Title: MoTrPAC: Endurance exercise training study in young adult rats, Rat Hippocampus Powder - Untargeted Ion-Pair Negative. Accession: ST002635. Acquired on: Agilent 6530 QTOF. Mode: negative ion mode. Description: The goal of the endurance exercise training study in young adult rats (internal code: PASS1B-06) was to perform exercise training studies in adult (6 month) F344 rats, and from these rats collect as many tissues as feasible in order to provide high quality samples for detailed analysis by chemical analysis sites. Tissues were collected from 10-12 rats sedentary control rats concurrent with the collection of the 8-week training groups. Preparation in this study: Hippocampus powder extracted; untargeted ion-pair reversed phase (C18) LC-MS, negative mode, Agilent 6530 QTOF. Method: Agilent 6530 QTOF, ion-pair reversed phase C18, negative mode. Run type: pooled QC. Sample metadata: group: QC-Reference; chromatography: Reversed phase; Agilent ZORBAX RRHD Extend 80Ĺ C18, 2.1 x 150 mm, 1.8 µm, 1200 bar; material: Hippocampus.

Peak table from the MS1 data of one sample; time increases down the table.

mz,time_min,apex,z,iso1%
632.279,14.77,1.5e3,-,-
568.269,14.77,1.2e3,-,-
1170.026,14.77,1.0e3,-,-
141.017,14.77,8.2e2,-,-
576.328,14.77,8.1e2,-,-
959.198,14.77,7.5e2,-,-
593.022,14.77,7.2e2,-,-
829.296,14.78,1.8e3,-,-
823.614,14.78,1.2e3,-,-
577.369,14.78,1.2e3,-,-
1169.209,14.78,9.2e2,-,-
1152.009,14.78,8.9e2,-,-
465.309,14.78,7.9e2,-,-
1156.020,14.78,7.4e2,-,-
651.227,14.78,7.3e2,-,-
474.978,14.78,7.2e2,-,-
641.956,14.78,6.6e2,-,-
1026.016,14.78,6.1e2,-,-
570.331,14.80,2.0e3,1,43
545.276,14.80,1.8e3,-,-
667.095,14.80,1.6e3,-,-
744.320,14.80,1.5e3,-,-
727.643,14.80,1.4e3,-,-
914.274,14.80,1.3e3,-,-
629.247,14.80,1.2e3,-,-
637.359,14.80,1.2e3,-,-
999.251,14.80,1.0e3,-,-
1068.022,14.80,8.2e2,-,-
1040.022,14.80,8.1e2,-,-
1196.024,14.80,7.2e2,-,-
934.029,14.80,5.9e2,-,-
520.268,14.82,2.1e3,-,-
410.235,14.82,1.7e3,-,-
531.272,14.82,1.2e3,-,-
621.393,14.82,9.3e2,-,-
1102.027,14.82,9.3e2,-,-
1112.018,14.82,8.8e2,-,-
577.143,14.82,8.7e2,-,-
1091.996,14.82,8.4e2,-,-
605.248,14.82,8.3e2,-,-
587.334,14.82,8.1e2,-,-
930.290,14.82,7.1e2,-,-
870.564,14.82,6.6e2,-,-
489.190,14.83,2.1e3,1,28
497.317,14.83,1.9e3,-,-
492.165,14.83,1.8e3,1,35
386.237,14.83,1.5e3,-,-
921.029,14.83,1.5e3,1,73
378.157,14.83,1.5e3,-,-
882.615,14.83,1.2e3,1,72
806.620,14.83,1.1e3,-,-
472.003,14.83,1.0e3,-,-
574.319,14.83,9.0e2,-,-
582.120,14.83,8.8e2,-,-
633.090,14.83,8.5e2,-,-
1064.015,14.83,8.0e2,-,-
738.279,14.83,7.8e2,-,-
1036.016,14.83,6.0e2,-,-
911.998,14.83,5.8e2,-,-
822.612,14.85,1.9e3,-,-
1013.267,14.85,1.9e3,1,57
659.344,14.85,1.4e3,-,-
653.374,14.85,1.3e3,-,-
818.500,14.85,1.3e3,1,60
848.451,14.85,9.7e2,-,-
497.139,14.85,9.7e2,-,-
824.609,14.85,9.2e2,-,-
659.142,14.85,8.8e2,-,-
1007.007,14.85,8.6e2,1,75
1184.222,14.85,7.5e2,1,97
1046.278,14.85,6.8e2,-,-
507.274,14.87,2.1e3,-,-
928.088,14.87,1.5e3,-,-
495.299,14.87,1.3e3,-,-
558.294,14.87,1.2e3,-,-
810.239,14.87,1.2e3,-,-
1014.471,14.87,9.7e2,-,-
830.301,14.87,8.7e2,-,-
542.300,14.87,8.7e2,-,-
492.321,14.87,8.1e2,-,-
634.331,14.87,7.5e2,-,-
1085.012,14.87,6.2e2,-,-
412.164,14.88,1.7e3,-,-
640.283,14.88,1.6e3,-,-
728.647,14.88,1.0e3,-,-
132.923,14.88,8.9e2,-,-
807.618,14.88,8.2e2,-,-
112.986,14.88,7.7e2,-,-
1138.012,14.88,7.3e2,-,-
1021.531,14.88,6.3e2,-,-
581.120,14.90,2.2e3,-,-
1006.009,14.90,1.8e3,-,-
929.494,14.90,1.4e3,-,-
1183.223,14.90,1.3e3,-,-
852.583,14.90,1.2e3,1,60
644.348,14.90,9.6e2,-,-
307.194,14.90,8.8e2,-,-
491.353,14.90,8.7e2,-,-
507.353,14.90,8.4e2,-,-
1099.446,14.90,7.4e2,-,-
1172.021,14.90,7.0e2,-,-
1131.261,14.90,6.6e2,-,-
1096.019,14.90,6.5e2,-,-
846.523,14.90,6.4e2,-,-
1098.244,14.92,1.8e3,1,49
652.380,14.92,1.6e3,-,-
467.311,14.92,1.4e3,-,-
408.190,14.92,1.4e3,-,-
1175.964,14.92,1.2e3,-,-
557.311,14.92,1.2e3,-,-
728.594,14.92,9.5e2,-,-
593.370,14.92,8.3e2,-,-
892.515,14.93,1.4e3,-,-
316.922,14.93,1.4e3,-,-
631.343,14.93,1.2e3,-,-
571.193,14.93,1.2e3,-,-
435.213,14.93,1.0e3,-,-
837.049,14.93,8.9e2,-,-
799.276,14.93,7.2e2,-,-
1054.206,14.93,7.1e2,-,-
594.301,14.93,6.3e2,-,-
884.253,14.95,1.1e3,-,-
925.165,14.95,1.1e3,-,-
826.471,14.95,1.0e3,1,65
115.921,14.95,6.9e2,-,-
865.591,14.95,6.4e2,-,-
548.320,14.97,2.2e3,1,52
755.211,14.97,1.7e3,1,38
714.296,14.97,1.6e3,-,-
1123.447,14.97,1.6e3,1,60
670.234,14.97,1.5e3,-,-
573.319,14.97,1.1e3,-,-
840.481,14.97,7.6e2,-,-
825.232,14.97,7.3e2,-,-
811.516,14.97,5.8e2,-,-
854.502,14.98,1.8e3,-,-
475.329,14.98,1.5e3,-,-
840.190,14.98,1.5e3,-,-
772.303,14.98,1.4e3,-,-
1043.609,14.98,1.3e3,1,70
942.105,14.98,1.2e3,-,-
1010.143,14.98,1.2e3,-,-
588.327,14.98,1.1e3,-,-
656.266,14.98,8.8e2,-,-
1128.589,14.98,8.8e2,-,-
528.276,14.98,7.9e2,-,-
857.275,14.98,7.3e2,-,-
732.627,14.98,7.0e2,-,-
1071.484,14.98,6.7e2,-,-
740.255,14.98,6.6e2,-,-
769.324,15.00,1.6e3,-,-
1019.610,15.00,1.2e3,1,74
585.460,15.00,9.4e2,-,-
1104.588,15.00,8.6e2,-,-
1052.489,15.00,7.8e2,-,-
851.333,15.00,7.5e2,-,-
791.591,15.00,7.2e2,-,-
644.343,15.00,6.0e2,-,-
540.331,15.02,2.1e3,1,42
827.329,15.02,1.1e3,-,-
1184.423,15.02,9.5e2,-,-
746.330,15.02,9.4e2,-,-
492.321,15.02,6.2e2,-,-
882.535,15.03,2.2e3,1,59
561.257,15.03,1.5e3,-,-
1097.677,15.03,1.0e3,1,96
742.353,15.03,9.8e2,-,-
967.512,15.03,9.0e2,-,-
1047.485,15.03,8.9e2,-,-
918.252,15.03,8.0e2,-,-
686.356,15.03,7.7e2,-,-
1132.464,15.03,7.3e2,-,-
630.515,15.03,6.6e2,-,-
337.206,15.05,2.0e3,-,-
748.302,15.05,1.9e3,1,40
421.204,15.05,1.8e3,-,-
929.495,15.05,1.6e3,-,-
469.029,15.05,1.3e3,-,-
830.501,15.05,1.3e3,1,44
1198.442,15.05,1.1e3,-,-
504.311,15.05,1.1e3,-,-
519.366,15.05,9.6e2,-,-
816.482,15.05,7.5e2,-,-
745.327,15.07,1.8e3,-,-
1019.019,15.07,1.5e3,-,-
1028.486,15.07,1.4e3,1,54
584.338,15.07,1.2e3,-,-
1113.465,15.07,1.1e3,1,77
618.302,15.07,9.3e2,-,-
1014.470,15.07,8.2e2,-,-
141.017,15.07,7.1e2,-,-
765.090,15.07,6.8e2,-,-
571.398,15.07,6.7e2,-,-
934.042,15.08,2.0e3,-,-
307.195,15.08,1.2e3,-,-
1188.979,15.08,1.1e3,1,60
526.458,15.08,9.3e2,-,-
339.298,15.08,9.1e2,-,-
580.121,15.08,8.8e2,-,-
765.340,15.10,1.4e3,-,-
472.004,15.10,1.2e3,-,-
526.294,15.10,1.2e3,-,-
869.570,15.10,8.5e2,-,-
503.205,15.10,6.5e2,-,-
680.364,15.12,2.2e3,-,-
628.362,15.12,1.8e3,-,-
493.338,15.12,1.7e3,-,-
452.279,15.12,1.7e3,-,-
850.316,15.12,1.2e3,-,-
714.221,15.12,9.5e2,-,-
1106.001,15.12,6.9e2,-,-
1020.014,15.12,6.5e2,-,-
764.088,15.13,2.2e3,-,-
573.423,15.13,1.9e3,-,-
1103.997,15.13,1.3e3,-,-
1161.632,15.13,1.3e3,-,-
1076.651,15.13,1.3e3,1,74
629.244,15.13,1.3e3,1,53
569.319,15.13,9.5e2,-,-
919.510,15.13,9.1e2,-,-
799.202,15.13,7.9e2,-,-
508.222,15.13,6.9e2,-,-
789.612,15.13,6.4e2,-,-
595.995,15.13,6.2e2,-,-
596.347,15.15,2.0e3,-,-
552.327,15.15,8.0e2,-,-
628.314,15.15,6.8e2,-,-
509.288,15.17,2.2e3,-,-
381.232,15.17,2.2e3,-,-
849.066,15.17,2.0e3,-,-
834.531,15.17,1.3e3,1,68
457.401,15.17,9.0e2,-,-
473.235,15.17,7.2e2,-,-
573.310,15.17,7.2e2,-,-
598.969,15.17,7.1e2,-,-
586.345,15.17,6.3e2,-,-
607.263,15.18,2.1e3,-,-
367.231,15.18,1.0e3,-,-
1075.973,15.18,6.5e2,-,-
425.258,15.20,1.9e3,-,-
544.284,15.20,1.8e3,-,-
713.350,15.20,1.3e3,-,-
498.314,15.20,1.1e3,-,-
476.330,15.20,9.2e2,-,-
821.032,15.20,7.1e2,-,-
386.196,15.21,2.0e3,-,-
486.877,15.21,1.4e3,-,-
868.065,15.21,1.1e3,-,-
1059.185,15.21,8.9e2,-,-
697.431,15.21,5.9e2,-,-
716.258,15.23,2.1e3,-,-
804.253,15.23,1.9e3,-,-
974.208,15.23,1.8e3,-,-
301.217,15.23,1.8e3,-,-
692.315,15.23,1.7e3,-,-
760.427,15.23,1.6e3,-,-
862.270,15.23,1.3e3,-,-
889.230,15.23,1.2e3,-,-
788.614,15.23,1.1e3,-,-
923.243,15.23,9.4e2,-,-
886.212,15.23,9.3e2,-,-
551.032,15.23,8.9e2,-,-
971.198,15.23,8.4e2,-,-
566.100,15.23,8.2e2,-,-
543.370,15.23,8.0e2,-,-
461.368,15.23,7.8e2,-,-
464.340,15.23,7.5e2,-,-
468.201,15.23,7.0e2,-,-
919.021,15.23,6.2e2,-,-
686.363,15.23,6.2e2,-,-
687.383,15.25,2.1e3,1,42
460.283,15.25,2.0e3,-,-
546.300,15.25,2.0e3,-,-
719.276,15.25,1.6e3,-,-
513.311,15.25,1.6e3,-,-
529.175,15.25,1.3e3,-,-
684.409,15.25,1.0e3,-,-
801.235,15.25,8.7e2,-,-
673.371,15.25,7.9e2,-,-
481.331,15.26,2.2e3,1,42
796.549,15.26,1.7e3,1,54
622.233,15.26,1.5e3,-,-
447.172,15.26,1.3e3,-,-
141.017,15.26,1.2e3,-,-
877.165,15.26,1.1e3,-,-
585.350,15.26,9.6e2,-,-
792.188,15.26,9.2e2,-,-
1044.651,15.26,8.6e2,-,-
962.143,15.26,7.1e2,-,-
607.512,15.26,6.2e2,-,-
689.414,15.26,6.1e2,-,-
723.386,15.26,6.1e2,-,-
1032.589,15.28,1.8e3,1,48
942.506,15.28,1.4e3,-,-
309.205,15.28,1.4e3,-,-
534.281,15.28,1.4e3,-,-
526.201,15.28,1.3e3,-,-
1022.669,15.28,1.2e3,1,59
528.329,15.28,1.2e3,-,-
568.353,15.28,1.2e3,-,-
834.532,15.28,9.0e2,-,-
1102.666,15.28,7.5e2,-,-
1129.631,15.28,7.1e2,-,-
528.474,15.30,1.6e3,1,36
939.530,15.30,1.2e3,-,-
800.356,15.30,1.1e3,-,-
792.484,15.30,9.7e2,1,60
905.492,15.30,8.8e2,-,-
1075.449,15.30,7.4e2,-,-
809.280,15.31,2.2e3,1,35
807.509,15.31,2.0e3,1,45
391.208,15.31,1.9e3,-,-
820.515,15.31,1.8e3,1,52
806.501,15.31,1.7e3,-,-
530.302,15.31,1.6e3,-,-
351.220,15.31,1.6e3,-,-
804.538,15.31,1.4e3,-,-
803.327,15.31,1.4e3,1,44
891.280,15.31,1.2e3,1,33
638.394,15.31,1.2e3,-,-
970.141,15.31,1.2e3,-,-
1117.567,15.31,1.1e3,1,48
1019.648,15.31,8.8e2,-,-
973.284,15.31,8.4e2,-,-
792.584,15.31,6.9e2,-,-
1131.681,15.33,2.1e3,1,65
894.255,15.33,1.7e3,1,36
820.520,15.33,1.6e3,1,60
990.470,15.33,9.8e2,-,-
484.364,15.33,9.4e2,-,-
979.233,15.33,8.9e2,-,-
592.295,15.33,7.0e2,-,-
1004.336,15.33,6.9e2,1,60
1161.632,15.33,6.5e2,-,-
531.411,15.33,6.2e2,-,-
806.304,15.35,2.0e3,1,42
583.257,15.35,1.3e3,-,-
891.478,15.35,9.6e2,-,-
485.283,15.35,9.2e2,-,-
566.364,15.35,8.9e2,-,-
599.472,15.35,8.6e2,-,-
1152.624,15.35,7.2e2,1,85
148.970,15.35,7.0e2,-,-
967.420,15.35,6.9e2,-,-
761.580,15.35,6.6e2,-,-
791.583,15.35,6.1e2,-,-
630.517,15.35,6.1e2,-,-
532.300,15.35,6.1e2,-,-
572.319,15.36,2.1e3,-,-
321.210,15.36,1.7e3,-,-
1023.486,15.36,1.5e3,-,-
413.292,15.36,1.4e3,-,-
1045.665,15.36,1.2e3,1,69
585.413,15.36,9.1e2,-,-
1067.652,15.36,7.8e2,-,-
742.270,15.36,7.1e2,-,-
472.236,15.36,7.0e2,-,-
339.302,15.36,6.2e2,-,-
981.438,15.36,6.0e2,1,65
1058.603,15.38,1.6e3,-,-
1154.167,15.38,1.2e3,-,-
1143.582,15.38,9.9e2,-,-
1030.352,15.38,8.2e2,-,-
601.352,15.38,6.9e2,-,-
888.306,15.38,6.8e2,-,-
648.250,15.40,1.7e3,-,-
733.226,15.40,1.4e3,1,56
818.204,15.40,1.3e3,-,-
552.337,15.40,7.7e2,-,-
100.935,15.40,7.7e2,-,-
912.224,15.40,7.2e2,-,-
989.465,15.40,6.7e2,-,-
729.384,15.41,2.1e3,1,52
528.312,15.41,1.7e3,-,-
1075.696,15.41,1.2e3,-,-
830.552,15.41,1.0e3,-,-
381.244,15.41,8.6e2,-,-
524.311,15.41,8.4e2,-,-
567.346,15.41,8.2e2,-,-
1158.112,15.41,7.6e2,-,-
988.163,15.41,7.2e2,-,-
438.294,15.41,5.9e2,-,-
832.316,15.41,5.9e2,-,-
395.248,15.43,1.6e3,-,-
423.172,15.43,1.6e3,-,-
1104.683,15.43,1.3e3,1,86
502.202,15.43,1.3e3,-,-
833.526,15.43,1.2e3,-,-
1189.661,15.43,1.1e3,1,60
631.496,15.43,1.1e3,-,-
750.315,15.43,1.0e3,-,-
435.129,15.43,9.0e2,-,-
903.182,15.43,8.4e2,-,-
484.278,15.43,8.3e2,-,-
1073.134,15.43,8.3e2,-,-
835.293,15.43,7.8e2,-,-
566.349,15.43,7.3e2,-,-
336.224,15.45,2.0e3,-,-
506.327,15.45,1.0e3,-,-
505.176,15.45,8.1e2,-,-
